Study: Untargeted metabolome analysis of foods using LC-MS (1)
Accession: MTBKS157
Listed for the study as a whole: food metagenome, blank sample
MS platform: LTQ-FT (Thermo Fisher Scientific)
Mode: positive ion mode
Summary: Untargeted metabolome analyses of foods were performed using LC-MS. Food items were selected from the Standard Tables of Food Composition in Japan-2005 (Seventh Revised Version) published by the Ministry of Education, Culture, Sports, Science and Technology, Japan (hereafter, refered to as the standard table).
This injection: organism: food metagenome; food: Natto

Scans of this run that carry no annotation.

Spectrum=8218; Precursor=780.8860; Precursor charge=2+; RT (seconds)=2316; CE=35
#m/z|rel_int
476.199|14
543.372|29
543.976|13
600.519|44
649.983|22
715.330|15
716.019|12
763.158|10
873.524|14
988.556|10
1085.578|100
1086.622|45
1199.596|28
1200.612|15
$$$$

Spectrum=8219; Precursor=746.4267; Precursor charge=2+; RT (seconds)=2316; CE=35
#m/z|rel_int
460.273|63
621.561|59
719.572|81
729.254|59
737.664|67
773.469|99
886.603|99
1014.616|100
1015.734|43
1032.536|82
1033.662|42
1145.604|42
1258.741|99
1259.756|51
$$$$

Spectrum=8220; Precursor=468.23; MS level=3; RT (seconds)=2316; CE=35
#m/z|rel_int
280.139|3
296.183|6
298.215|4
367.321|10
369.268|6
423.255|2
424.304|8
440.303|10
450.326|100
$$$$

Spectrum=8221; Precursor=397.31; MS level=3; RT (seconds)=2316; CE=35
#m/z|rel_int
169.098|11
197.083|21
201.249|7
234.021|3
236.112|4
280.120|47
296.184|52
298.202|82
325.213|8
351.437|3
352.266|7
353.238|20
369.224|68
379.291|100
$$$$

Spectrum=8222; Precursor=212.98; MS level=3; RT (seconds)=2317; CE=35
#m/z|rel_int
185.045|100
$$$$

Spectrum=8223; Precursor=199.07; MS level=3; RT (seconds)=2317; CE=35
#m/z|rel_int
85.815|3
171.005|100
$$$$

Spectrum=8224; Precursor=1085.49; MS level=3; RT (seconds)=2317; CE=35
#m/z|rel_int
644.279|10
645.391|4
741.687|5
758.587|65
760.420|5
855.660|3
856.783|3
873.596|100
936.514|4
970.985|4
972.622|7
988.591|3
1067.591|65
1068.658|17
$$$$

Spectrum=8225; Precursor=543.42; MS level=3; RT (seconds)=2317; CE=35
#m/z|rel_int
328.099|19
396.333|12
401.261|11
402.437|12
406.750|26
442.482|20
456.197|14
477.949|93
487.058|43
515.642|11
520.890|19
525.593|22
534.352|100
534.990|55
$$$$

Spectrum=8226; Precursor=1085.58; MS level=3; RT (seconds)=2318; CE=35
#m/z|rel_int
645.412|6
758.547|89
759.564|5
855.757|7
856.665|6
872.193|5
873.562|100
925.468|6
937.372|5
954.512|7
972.587|16
988.630|6
1067.645|88
1068.596|25
$$$$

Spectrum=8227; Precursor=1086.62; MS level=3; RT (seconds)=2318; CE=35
#m/z|rel_int
532.324|8
644.434|6
645.787|6
743.497|5
758.481|21
759.532|62
777.401|10
857.528|10
873.553|59
874.504|100
972.726|13
973.577|18
1068.665|79
1069.563|12
$$$$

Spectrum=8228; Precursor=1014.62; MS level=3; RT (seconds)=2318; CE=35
#m/z|rel_int
296.179|12
427.141|23
495.300|7
537.560|10
540.494|14
596.426|8
645.502|11
650.615|14
755.601|6
773.515|100
781.425|25
868.645|35
886.736|36
996.683|58
$$$$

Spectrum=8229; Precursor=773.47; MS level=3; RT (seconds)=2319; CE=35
#m/z|rel_int
295.999|12
314.227|13
347.186|48
399.210|58
427.320|98
461.252|11
512.371|100
609.464|38
627.489|24
642.676|15
658.717|13
660.621|10
676.610|44
755.438|80
$$$$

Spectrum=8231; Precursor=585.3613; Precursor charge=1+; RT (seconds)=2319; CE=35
#m/z|rel_int
296.275|7
298.174|26
325.340|5
353.298|10
367.165|5
369.281|21
371.177|11
379.218|12
397.238|79
440.307|8
450.273|40
468.256|100
549.431|8
567.449|26
$$$$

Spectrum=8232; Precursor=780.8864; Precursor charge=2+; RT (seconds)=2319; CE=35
#m/z|rel_int
476.225|10
543.428|30
600.452|22
649.858|20
706.783|9
715.407|18
758.612|10
763.613|9
873.465|12
988.427|7
1085.562|100
1086.665|9
1199.640|29
1298.710|7
$$$$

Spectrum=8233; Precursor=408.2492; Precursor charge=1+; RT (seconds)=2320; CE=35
#m/z|rel_int
199.132|22
227.024|100
390.174|3
$$$$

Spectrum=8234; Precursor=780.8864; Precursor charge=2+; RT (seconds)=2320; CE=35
#m/z|rel_int
476.334|14
543.528|45
600.554|34
650.034|36
688.290|9
715.458|15
758.496|11
763.657|9
873.599|15
1085.563|100
1086.598|64
1199.597|42
1200.725|14
1298.706|10
$$$$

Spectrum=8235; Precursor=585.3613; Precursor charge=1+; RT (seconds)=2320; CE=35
#m/z|rel_int
298.227|25
353.192|8
369.211|16
371.233|11
379.228|8
397.273|77
398.300|15
450.288|33
451.410|10
468.265|100
469.324|26
549.371|7
567.397|28
568.404|8
$$$$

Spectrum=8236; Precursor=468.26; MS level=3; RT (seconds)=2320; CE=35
#m/z|rel_int
197.051|2
296.320|6
298.305|3
367.323|12
369.255|6
379.191|2
396.207|2
423.341|4
424.253|6
440.291|10
450.373|100
$$$$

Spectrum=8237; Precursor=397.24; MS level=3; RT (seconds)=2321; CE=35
#m/z|rel_int
168.937|2
196.955|15
201.134|5
236.146|3
280.081|40
293.220|2
296.140|38
298.243|56
325.294|5
334.371|3
352.378|6
353.247|12
369.217|48
379.265|100
$$$$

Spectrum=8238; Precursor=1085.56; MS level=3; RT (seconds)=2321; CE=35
#m/z|rel_int
627.595|3
644.471|7
645.423|4
685.201|3
741.582|4
758.544|52
856.260|7
873.647|100
925.481|6
954.693|9
970.592|3
972.376|7
1067.542|38
1068.501|19
$$$$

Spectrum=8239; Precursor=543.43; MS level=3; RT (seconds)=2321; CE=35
#m/z|rel_int
230.329|11
252.213|4
288.276|6
327.486|4
424.314|15
425.261|11
442.395|7
469.197|8
478.229|6
515.592|12
525.543|8
526.347|4
534.532|100
535.443|8
$$$$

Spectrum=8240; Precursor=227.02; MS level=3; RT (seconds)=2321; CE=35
#m/z|rel_int
199.041|100
$$$$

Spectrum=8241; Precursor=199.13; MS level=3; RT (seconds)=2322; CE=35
#m/z|rel_int
86.012|100
113.994|21
154.155|2
170.673|10
$$$$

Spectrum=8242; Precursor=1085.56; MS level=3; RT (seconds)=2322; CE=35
#m/z|rel_int
515.453|4
644.878|3
645.709|4
650.460|4
758.531|67
780.594|4
855.475|6
856.689|7
873.600|100
954.683|6
970.810|6
972.382|7
1067.639|38
1068.791|23
$$$$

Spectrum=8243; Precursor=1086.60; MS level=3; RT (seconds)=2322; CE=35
#m/z|rel_int
644.409|7
645.416|12
646.519|13
758.439|38
759.581|72
761.386|8
777.455|6
873.691|19
874.604|100
913.525|7
955.388|9
973.512|27
1068.667|88
1069.479|27
$$$$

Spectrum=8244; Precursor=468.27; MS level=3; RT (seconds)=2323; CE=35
#m/z|rel_int
280.264|4
296.093|7
298.269|3
339.240|2
351.186|3
367.310|9
369.208|6
379.168|3
423.340|5
424.401|6
440.365|14
450.397|100
$$$$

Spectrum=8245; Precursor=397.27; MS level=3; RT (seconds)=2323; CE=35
#m/z|rel_int
169.099|4
197.048|11
201.081|8
234.190|3
236.236|8
280.155|27
296.171|35
298.278|35
310.356|3
325.238|4
352.271|12
353.275|14
369.339|46
379.243|100
$$$$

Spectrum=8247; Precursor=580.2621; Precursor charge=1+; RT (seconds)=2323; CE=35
#m/z|rel_int
302.145|15
385.219|6
403.314|19
415.354|7
421.261|14
431.247|47
433.176|10
449.269|100
464.273|10
467.355|6
516.237|5
534.329|9
544.262|9
562.260|29
$$$$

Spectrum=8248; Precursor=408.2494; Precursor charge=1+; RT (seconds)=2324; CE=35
#m/z|rel_int
199.161|21
227.031|100
$$$$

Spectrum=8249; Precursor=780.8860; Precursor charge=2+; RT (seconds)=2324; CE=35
#m/z|rel_int
263.029|12
476.225|15
543.614|45
600.326|17
600.944|15
649.924|20
715.615|19
764.033|12
873.537|15
1085.583|100
1086.648|48
1199.625|36
1200.709|19
1298.761|12
$$$$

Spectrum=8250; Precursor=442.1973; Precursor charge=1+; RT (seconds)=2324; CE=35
#m/z|rel_int
267.193|23
295.050|100
424.228|3
$$$$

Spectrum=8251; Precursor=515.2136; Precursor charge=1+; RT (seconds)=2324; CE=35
#m/z|rel_int
235.188|4
288.234|14
306.231|56
316.032|18
317.184|8
329.214|8
334.070|100
358.910|12
451.197|30
469.294|5
479.230|22
496.169|4
497.233|51
498.237|5
$$$$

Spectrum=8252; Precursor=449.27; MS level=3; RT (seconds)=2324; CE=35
#m/z|rel_int
186.969|15
256.125|5
258.942|11
263.096|9
277.122|26
284.161|9
302.167|65
320.208|13
334.323|10
385.159|54
403.152|55
413.340|10
421.147|61
431.223|100
$$$$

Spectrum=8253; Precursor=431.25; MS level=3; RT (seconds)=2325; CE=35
#m/z|rel_int
124.448|3
186.083|3
187.045|4
231.106|10
259.111|23
302.048|17
320.238|10
385.154|40
386.149|7
403.230|100
413.053|39
414.417|2
$$$$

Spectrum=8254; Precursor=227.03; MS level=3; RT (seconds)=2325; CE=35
#m/z|rel_int
199.161|100
$$$$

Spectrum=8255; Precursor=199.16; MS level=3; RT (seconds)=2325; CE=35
#m/z|rel_int
85.929|100
170.875|8
$$$$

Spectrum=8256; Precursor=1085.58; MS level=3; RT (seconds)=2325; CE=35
#m/z|rel_int
515.559|5
644.531|4
645.486|6
758.475|74
760.415|7
780.792|5
856.557|14
873.590|100
925.486|9
953.977|5
954.727|7
972.596|14
1067.659|42
1068.631|16
$$$$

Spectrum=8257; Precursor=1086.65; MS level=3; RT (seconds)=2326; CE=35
#m/z|rel_int
515.443|12
644.570|26
742.678|8
758.527|10
759.580|49
777.385|8
873.714|32
874.508|100
955.768|10
971.885|6
973.545|11
1050.771|10
1068.618|24
1069.641|25
$$$$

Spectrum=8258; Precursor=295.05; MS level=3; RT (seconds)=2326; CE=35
#m/z|rel_int
267.120|100
$$$$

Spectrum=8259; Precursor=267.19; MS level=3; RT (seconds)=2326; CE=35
#m/z|rel_int
120.021|100
222.153|6
$$$$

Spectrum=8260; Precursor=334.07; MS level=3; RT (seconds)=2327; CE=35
#m/z|rel_int
119.961|2
217.148|2
245.952|4
253.147|7
263.036|4
288.155|91
289.105|3
306.211|100
315.980|84
317.105|13
$$$$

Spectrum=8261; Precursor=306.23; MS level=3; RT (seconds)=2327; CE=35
#m/z|rel_int
102.940|2
120.001|6
141.105|2
146.270|4
192.065|16
235.162|27
260.200|11
288.477|26
289.259|100
$$$$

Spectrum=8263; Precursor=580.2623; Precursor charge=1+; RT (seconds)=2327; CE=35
#m/z|rel_int
243.098|7
277.182|6
302.217|12
385.247|6
403.257|20
415.172|9
421.268|17
431.220|52
433.301|10
449.203|100
464.339|13
534.333|8
544.256|10
562.284|34
$$$$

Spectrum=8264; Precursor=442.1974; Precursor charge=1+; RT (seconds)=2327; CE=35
#m/z|rel_int
267.195|22
295.055|100
424.317|3
$$$$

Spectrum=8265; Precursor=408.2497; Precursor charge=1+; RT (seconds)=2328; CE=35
#m/z|rel_int
199.104|20
226.998|100
$$$$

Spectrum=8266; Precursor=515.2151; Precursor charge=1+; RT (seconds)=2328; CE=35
#m/z|rel_int
288.096|14
289.114|4
306.212|46
315.996|12
317.085|9
329.101|8
334.082|100
359.070|7
451.271|26
469.323|8
479.080|21
497.166|52
498.331|6
505.884|4
$$$$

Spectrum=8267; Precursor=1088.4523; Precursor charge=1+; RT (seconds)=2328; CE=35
#m/z|rel_int
661.317|29
773.378|43
774.362|21
790.371|59
791.461|61
808.422|50
873.422|79
936.180|71
953.391|85
954.453|68
971.406|96
1053.435|24
1070.393|100
1071.444|50
$$$$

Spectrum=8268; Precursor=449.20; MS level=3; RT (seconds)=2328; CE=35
#m/z|rel_int
169.977|12
173.101|11
187.098|16
259.165|41
263.056|12
277.189|27
302.112|71
320.223|28
385.171|66
403.241|54
412.873|11
413.501|18
421.198|58
431.204|100
$$$$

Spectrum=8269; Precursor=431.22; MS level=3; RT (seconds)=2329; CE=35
#m/z|rel_int
231.122|11
241.117|3
259.102|19
283.835|2
302.237|19
320.312|8
385.210|29
386.304|4
403.295|100
413.209|25
$$$$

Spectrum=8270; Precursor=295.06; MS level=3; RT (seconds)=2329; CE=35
#m/z|rel_int
267.119|100
$$$$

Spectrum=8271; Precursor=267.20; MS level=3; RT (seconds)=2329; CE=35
#m/z|rel_int
120.022|100
222.141|10
$$$$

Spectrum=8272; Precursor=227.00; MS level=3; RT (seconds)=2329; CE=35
#m/z|rel_int
199.120|100
$$$$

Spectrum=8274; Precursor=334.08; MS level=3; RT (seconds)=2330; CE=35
#m/z|rel_int
120.078|7
242.263|2
253.092|12
262.947|8
270.582|4
288.116|100
289.099|9
306.183|100
316.005|78
316.974|27
317.583|2
$$$$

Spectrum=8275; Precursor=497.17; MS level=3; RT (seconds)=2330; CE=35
#m/z|rel_int
234.922|3
253.446|3
288.057|4
316.038|17
332.448|2
366.341|4
426.257|4
433.290|5
451.203|100
468.255|3
469.329|8
479.087|66
479.696|3
$$$$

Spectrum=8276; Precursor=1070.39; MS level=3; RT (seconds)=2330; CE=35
#m/z|rel_int
606.011|36
633.827|32
772.466|43
773.302|36
790.099|36
821.249|37
855.439|71
918.153|82
953.434|100
1017.208|72
1034.690|38
1040.199|32
1052.409|66
1053.361|55
$$$$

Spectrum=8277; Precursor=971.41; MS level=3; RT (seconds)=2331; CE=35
#m/z|rel_int
458.169|6
526.997|4
536.918|5
575.282|4
756.491|7
774.591|4
808.301|5
810.976|9
825.381|4
908.609|5
918.364|9
935.945|5
953.465|100
954.528|7
$$$$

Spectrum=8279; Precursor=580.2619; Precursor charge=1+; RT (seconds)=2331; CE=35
#m/z|rel_int
277.206|6
302.155|13
320.161|5
385.123|6
403.183|18
415.277|6
421.153|11
431.262|53
433.154|12
449.189|100
464.373|7
534.352|9
544.278|8
562.251|34
$$$$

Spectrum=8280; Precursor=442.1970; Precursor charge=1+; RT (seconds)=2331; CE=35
#m/z|rel_int
267.145|21
295.026|100
424.171|3
$$$$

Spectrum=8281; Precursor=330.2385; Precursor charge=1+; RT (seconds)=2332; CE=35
#m/z|rel_int
155.010|4
173.016|15
188.104|15
199.079|4
201.112|100
205.044|31
219.091|10
286.203|4
296.180|5
314.227|23
322.996|3
$$$$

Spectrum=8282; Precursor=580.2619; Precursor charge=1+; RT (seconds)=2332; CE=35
#m/z|rel_int
302.091|13
403.208|19
404.240|7
415.221|9
421.274|15
431.169|63
432.201|14
433.216|12
449.203|100
450.281|20
534.270|8
544.222|9
562.268|39
563.335|11
$$$$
